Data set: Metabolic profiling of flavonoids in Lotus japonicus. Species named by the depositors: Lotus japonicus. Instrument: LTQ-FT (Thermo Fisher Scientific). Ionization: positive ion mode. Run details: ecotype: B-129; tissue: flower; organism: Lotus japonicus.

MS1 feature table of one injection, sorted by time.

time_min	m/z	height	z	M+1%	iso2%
5.88	399.146	3.7e5	1	15	-
5.89	293.147	5.8e5	1	8	-
5.93	258.111	2.3e5	1	8	-
6.09	396.261	3.4e5	1	19	1
6.14	504.195	3.1e5	1	18	2
6.15	564.217	4.4e5	1	20	3
6.17	490.179	6.3e5	1	18	2
6.17	352.271	2.2e5	1	16	-
6.20	417.162	3.1e5	1	14	-
6.20	325.110	1.9e5	-	-	-
6.25	325.114	4.4e6	1	13	2
6.25	649.223	2.5e5	1	25	5
6.30	667.233	2.0e5	1	26	-
6.31	381.081	3.3e5	1	14	6
6.33	685.244	2.3e5	1	26	6
6.34	360.152	2.5e5	-	-	-
6.35	294.265	2.2e5	-	-	-
6.40	609.284	1.8e5	1	31	5
6.43	307.044	1.7e5	1	9	7
6.45	294.265	3.0e5	1	14	-
6.53	370.172	8.1e5	1	15	2
6.53	384.152	1.9e5	1	12	-
6.54	364.271	9.4e5	1	19	1
6.54	381.081	4.0e5	1	12	-
6.56	573.254	2.5e5	1	21	-
6.57	458.189	5.3e6	1	18	2
6.57	915.375	4.1e5	1	31	11
6.59	800.309	8.0e5	1	30	8
6.61	1142.433	1.8e5	1	44	16
6.68	325.114	8.4e5	1	12	2
6.68	343.125	1.7e5	1	12	-
6.71	503.211	2.7e5	1	16	2
6.76	723.201	2.1e5	1	23	4
6.76	702.271	2.1e5	1	23	6
6.78	360.152	4.3e5	1	11	2
6.78	294.265	2.9e5	1	16	-
6.78	707.226	2.5e5	1	22	5
6.79	504.195	1.0e6	1	18	2
6.79	846.316	2.2e5	1	28	9
6.79	547.238	1.9e5	1	18	-
6.84	593.196	3.1e5	1	23	3
6.84	365.107	1.8e5	1	12	-
6.89	272.114	3.4e5	1	10	-
6.93	294.265	3.2e5	1	16	-
6.98	609.284	1.7e5	1	34	6
7.09	346.260	2.0e5	1	20	-
7.11	443.139	1.7e5	1	15	-
7.14	445.195	2.7e5	1	18	-
7.15	274.141	3.8e5	1	10	-
7.17	664.121	4.2e5	1	23	-
7.17	607.212	2.6e5	1	22	-
7.20	378.287	3.1e5	1	17	-
7.21	482.110	9.2e5	1	18	4
7.25	294.265	1.9e5	-	-	-
7.31	307.084	3.0e5	2	22	-
7.31	613.163	1.9e5	1	20	8
7.40	366.286	1.0e6	1	18	2
7.40	324.239	3.1e5	1	15	-
7.61	294.265	2.0e5	-	-	-
7.84	294.265	3.6e5	1	15	1
8.27	308.092	5.3e5	1	10	-
9.08	294.265	2.8e5	-	-	-
9.09	271.189	1.7e5	-	-	-
9.25	308.092	3.0e5	-	-	-
9.70	271.189	1.9e5	-	-	-
9.78	271.189	1.8e5	1	13	-
9.93	271.189	1.8e5	-	-	-
10.01	271.189	1.9e5	1	13	1
10.14	401.241	1.8e5	-	-	-
10.27	308.092	1.7e6	1	9	4
10.31	294.265	2.6e5	-	-	-
10.44	271.189	1.9e5	1	14	-
10.60	482.110	1.7e5	1	16	4
10.81	500.051	1.9e5	2	32	-
10.83	407.045	3.5e5	-	-	-
10.98	323.146	2.4e5	-	-	-
11.05	294.265	2.2e5	-	-	-
11.11	294.265	2.3e5	-	-	-
11.51	407.045	3.2e5	1	12	-
11.64	294.265	2.4e5	-	-	-
11.82	271.189	1.9e5	1	14	-
12.09	271.189	2.1e5	-	-	-
12.24	332.135	2.0e5	1	14	-
12.25	271.189	2.0e5	-	-	-
12.39	322.108	4.1e5	1	10	-
12.52	333.071	2.2e5	-	-	-
12.58	295.115	8.3e5	-	-	-
12.62	613.162	6.7e5	1	19	9
12.79	295.115	1.4e6	-	-	-
12.80	322.108	1.6e6	1	11	4
12.80	469.162	7.1e5	1	14	4
12.82	317.097	2.1e6	-	-	-
12.82	333.071	3.1e5	1	11	7
12.83	480.116	6.2e5	1	17	2
12.85	295.115	1.6e6	1	11	2
12.86	279.156	1.9e6	1	10	1
12.86	318.100	2.6e5	-	-	-
13.03	279.156	1.2e6	-	-	-
13.08	380.302	1.2e6	1	19	1
13.08	338.255	3.6e5	1	16	1
